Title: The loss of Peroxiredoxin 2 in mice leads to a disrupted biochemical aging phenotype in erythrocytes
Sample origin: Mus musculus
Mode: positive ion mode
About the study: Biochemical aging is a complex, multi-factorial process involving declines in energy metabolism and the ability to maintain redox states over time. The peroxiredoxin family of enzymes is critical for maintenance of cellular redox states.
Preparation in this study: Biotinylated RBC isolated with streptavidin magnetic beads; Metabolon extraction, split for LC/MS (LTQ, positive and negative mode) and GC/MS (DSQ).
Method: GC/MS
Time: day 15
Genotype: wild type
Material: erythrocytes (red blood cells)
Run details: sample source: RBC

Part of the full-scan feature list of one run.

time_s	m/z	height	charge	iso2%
1030	205.7	1.5e5	-	-
1030	163.0	9.2e4	-	-
1030	251.0	9.1e4	-	-
1031	329.1	6.3e4	-	-
1031	431.2	6.9e4	-	-
1031	210.1	8.0e4	-	-
1031	250.4	7.5e4	-	-
1032	430.1	1.1e5	-	-
1032	190.3	1.1e5	-	-
1032	133.5	7.3e4	-	-
1032	339.2	8.1e4	-	-
1033	95.2	6.9e4	-	-
1033	284.2	6.2e4	-	-
1033	132.4	1.1e5	-	-
1033	354.9	9.5e4	-	-
1033	279.6	9.1e4	-	-
1033	205.1	1.8e5	-	-
1033	134.1	8.2e4	-	-
1033	131.4	8.0e4	-	-
1033	77.2	6.8e4	-	-
1034	135.1	9.8e4	-	-
1034	178.3	7.9e4	-	-
1034	129.1	7.4e4	-	-
1034	295.2	6.8e4	-	-
1034	146.3	1.1e5	-	-
1034	149.1	7.6e4	-	-
1034	356.3	6.5e4	-	-
1035	253.1	7.2e4	-	-
1035	165.0	6.8e4	-	-
1035	145.3	6.4e4	-	-
1035	194.1	8.0e4	-	-
1035	135.2	7.4e4	-	-
1035	190.2	6.5e4	-	-
1035	401.2	6.4e4	-	-
1035	325.0	1.8e5	-	-
1035	71.0	7.4e4	-	-
1036	324.5	7.3e4	-	-
1036	74.8	1.2e5	-	-
1036	340.3	1.5e5	-	-
1037	117.0	8.4e4	-	-
